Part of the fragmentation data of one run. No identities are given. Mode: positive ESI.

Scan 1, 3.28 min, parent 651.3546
70.9398 21; 120.0760 21; 126.0570 21; 129.9308 29; 188.8580 21; 198.0446 27; 213.1199 21; 245.1166 24; 245.1423 30; 250.2021 26; 310.1730 50; 312.7547 24; 360.2428 24; 407.2232 100; 407.3870 22; 408.2332 31; 439.2384 38; 441.2898 23; 504.2805 52; 505.3480 23; 603.8824 21; 630.8067 22

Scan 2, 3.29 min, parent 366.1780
48.9135 35; 110.0642 99; 110.0809 50; 136.0676 59; 156.0105 41; 157.1233 36; 164.9164 44; 166.0758 49; 205.9761 38; 208.1204 38; 235.1135 35; 251.1219 35; 255.1324 40; 257.1384 75; 267.1679 65; 273.1304 36; 285.1297 100; 290.9029 38; 295.0746 38; 319.1875 43; 331.9597 38; 354.1925 46

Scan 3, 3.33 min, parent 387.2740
89.8856 12; 107.9206 11; 108.8901 10; 149.0181 8; 150.0692 10; 172.9321 8; 178.1150 21; 201.1223 10; 205.0577 11; 205.1257 100; 206.1313 22; 207.7847 8; 219.1232 17; 223.1391 11; 253.0741 10; 267.0326 8; 267.1919 9; 321.1284 8; 339.2124 8; 370.8744 11; 373.1423 12; 387.2782 9

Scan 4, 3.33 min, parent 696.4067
169.1306 18; 198.0978 16; 209.0111 21; 220.9291 14; 227.1230 13; 255.1406 22; 283.1439 16; 355.1667 14; 398.2590 16; 413.2305 13; 419.7349 24; 421.8776 13; 430.9404 15; 482.8003 13; 509.2869 14; 540.7888 17; 568.7149 21; 577.2394 23; 595.7696 22; 624.3623 17; 680.4512 13; 696.4052 100

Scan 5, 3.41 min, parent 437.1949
110.0684 26; 149.0181 24; 156.1075 28; 193.0977 23; 197.0854 31; 202.0998 25; 226.1137 26; 227.1141 30; 244.0036 29; 258.0997 22; 269.0065 28; 277.1136 27; 303.1157 23; 306.0845 28; 311.1138 27; 316.9487 26; 319.1521 30; 338.1726 36; 354.1590 23; 365.1534 26; 404.6691 33; 437.1974 100

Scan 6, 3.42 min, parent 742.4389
211.1376 25; 213.1509 15; 228.1626 12; 310.2088 100; 311.2114 31; 312.1559 26; 312.2121 10; 318.1981 14; 397.2428 23; 423.2972 16; 424.2915 10; 425.2371 50; 426.2385 14; 496.3148 10; 506.2946 11; 524.3062 88; 525.3151 22; 526.3168 12; 528.3345 88; 529.3367 34; 637.3896 15; 638.3973 14

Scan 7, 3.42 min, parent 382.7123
63.0478 23; 68.0604 31; 113.0525 23; 130.0443 23; 142.0793 23; 168.8307 33; 169.0919 30; 170.0764 21; 183.1411 26; 187.1021 100; 188.1069 21; 205.1262 25; 213.1562 22; 238.0823 30; 252.9286 24; 264.9948 22; 274.2100 22; 310.0584 27; 318.8501 30; 331.1990 25; 350.7115 31; 379.9215 21

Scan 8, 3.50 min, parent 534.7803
54.0722 66; 143.1151 66; 150.0592 75; 201.1279 74; 245.1256 66; 250.1423 65; 266.1132 75; 273.1303 70; 273.1525 61; 292.1190 71; 319.1839 78; 322.1481 66; 359.7029 69; 365.6932 83; 376.2017 100; 376.6880 74; 409.2442 62; 422.2412 62; 427.1120 82; 437.0953 73; 461.9763 61; 489.2829 78

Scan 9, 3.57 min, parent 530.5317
120.0746 35; 148.0095 40; 225.0941 67; 226.1017 35; 229.1493 51; 263.1385 96; 266.1296 35; 311.1664 37; 328.6785 58; 329.1698 35; 376.2155 36; 391.2361 51; 424.4765 41; 424.7055 100; 452.9131 37; 465.2516 58; 474.8206 36; 480.5097 38; 502.2903 46; 507.5106 36; 508.0082 49; 519.0539 35

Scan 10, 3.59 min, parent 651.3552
109.8535 34; 120.0716 33; 136.0690 58; 167.1339 35; 195.1077 49; 213.1241 31; 226.1197 39; 235.1169 31; 247.1276 60; 303.1260 31; 308.3546 30; 310.1694 56; 336.0466 36; 342.1833 47; 353.1824 30; 407.2222 100; 436.1974 37; 514.7522 31; 554.2706 34; 567.3257 32; 570.7665 34; 588.7781 34

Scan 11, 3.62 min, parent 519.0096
112.8665 50; 171.1056 42; 226.9493 44; 287.0881 45; 304.1698 41; 318.9391 40; 319.2554 50; 323.6858 47; 335.7807 46; 402.9901 41; 442.4803 43; 443.1479 49; 480.4753 100; 480.9795 45; 483.7848 47; 489.5255 43; 494.0965 39; 498.4917 77; 498.9929 50; 507.4944 52; 507.9817 42; 508.5154 42

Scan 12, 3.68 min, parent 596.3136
116.0630 51; 192.0348 28; 199.1354 27; 213.1360 30; 253.1439 31; 261.1595 100; 262.1783 28; 309.6893 88; 310.1888 30; 310.6984 27; 328.2151 35; 344.2143 29; 358.2138 30; 359.2204 26; 418.7127 28; 438.4860 30; 441.2262 29; 447.7035 27; 551.9569 27; 552.2863 30; 553.9476 28; 588.6287 31

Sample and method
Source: Homo sapiens
Acquired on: maXis
Sample: extract: ethyl acetate then methanol; clinical group: cystic fibrosis; material: sputum
Dataset: Old Sputum Longitudinal
Tags: CF sputum
Repository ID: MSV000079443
